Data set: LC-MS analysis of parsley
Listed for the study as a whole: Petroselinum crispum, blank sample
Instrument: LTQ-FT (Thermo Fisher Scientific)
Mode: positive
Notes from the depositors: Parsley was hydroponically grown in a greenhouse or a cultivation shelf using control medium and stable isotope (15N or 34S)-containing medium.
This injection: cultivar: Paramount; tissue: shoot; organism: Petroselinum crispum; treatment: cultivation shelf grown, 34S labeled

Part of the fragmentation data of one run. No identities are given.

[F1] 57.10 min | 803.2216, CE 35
{287.132 (24.9) | 301.165 (49.6) | 302.150 (22.6) | 303.171 (4.4) | 305.351 (3.7) | 325.108 (9.0) | 337.143 (28.9) | 355.172 (39.2) | 403.344 (3.2) | 451.169 (4.6) | 463.177 (4.9) | 469.165 (5.9) | 487.151 (11.7) | 517.089 (100.0) | 772.882 (5.0) | 784.083 (8.7) | 785.411 (17.9) | 786.205 (4.3)}

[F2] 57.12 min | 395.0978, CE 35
{119.004 (4.3) | 146.909 (100.0) | 165.010 (4.2) | 231.039 (3.0) | 291.105 (11.0) | 377.189 (11.8)}

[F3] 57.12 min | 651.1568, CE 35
{271.096 (100.0) | 433.156 (5.3) | 475.208 (3.4) | 519.147 (63.7) | 565.142 (5.7)}

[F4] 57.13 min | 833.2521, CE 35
{271.100 (64.7) | 433.041 (8.7) | 519.167 (100.0) | 585.213 (5.8)}

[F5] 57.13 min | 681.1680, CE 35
{286.142 (9.3) | 301.121 (100.0) | 302.089 (7.5) | 463.108 (4.7) | 505.276 (3.7) | 549.253 (51.8) | 595.140 (5.7) | 663.270 (3.0)}

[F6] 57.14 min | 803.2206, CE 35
{287.204 (26.9) | 301.171 (27.4) | 302.161 (23.8) | 303.092 (3.8) | 305.135 (6.5) | 325.244 (10.2) | 337.213 (30.4) | 355.228 (32.0) | 451.397 (3.5) | 469.145 (9.8) | 487.115 (12.7) | 499.017 (4.1) | 517.114 (100.0) | 519.287 (7.6) | 644.901 (4.6) | 772.972 (6.0) | 784.540 (12.2) | 785.331 (5.2)}

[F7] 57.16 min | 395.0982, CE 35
{119.010 (3.9) | 146.929 (100.0) | 165.019 (4.0) | 291.063 (11.0) | 377.236 (12.1)}

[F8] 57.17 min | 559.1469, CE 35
{165.198 (20.4) | 213.118 (14.9) | 293.241 (21.4) | 345.284 (11.7) | 372.116 (12.6) | 395.058 (65.7) | 431.302 (15.1) | 440.094 (10.8) | 455.057 (17.7) | 470.462 (29.2) | 473.324 (16.8) | 480.524 (11.3) | 490.015 (13.1) | 523.308 (26.0) | 525.484 (24.2) | 531.332 (22.8) | 540.366 (100.0) | 541.288 (84.6)}

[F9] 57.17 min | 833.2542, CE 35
{271.167 (61.7) | 433.153 (7.4) | 519.160 (100.0) | 585.280 (8.0)}

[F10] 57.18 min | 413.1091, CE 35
{165.193 (3.3) | 173.167 (3.4) | 205.141 (4.6) | 207.092 (4.0) | 221.027 (3.3) | 293.728 (3.4) | 295.363 (3.7) | 300.737 (6.6) | 310.139 (4.6) | 312.305 (4.0) | 347.279 (4.0) | 353.129 (7.0) | 367.087 (7.0) | 377.247 (4.3) | 394.341 (55.7) | 395.283 (100.0) | 396.306 (10.8) | 403.706 (24.0)}

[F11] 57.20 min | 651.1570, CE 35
{271.064 (100.0) | 433.124 (5.2) | 475.203 (3.4) | 519.129 (66.1) | 565.196 (5.9)}

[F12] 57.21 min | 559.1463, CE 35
{270.986 (17.2) | 377.282 (20.2) | 391.407 (13.1) | 395.064 (44.8) | 396.212 (15.6) | 429.292 (23.0) | 434.205 (14.5) | 451.740 (17.3) | 455.234 (17.4) | 468.917 (13.5) | 482.413 (12.9) | 513.440 (12.8) | 523.473 (35.4) | 540.361 (62.4) | 541.214 (100.0) | 542.401 (15.1) | 549.728 (17.5) | 550.330 (19.4)}
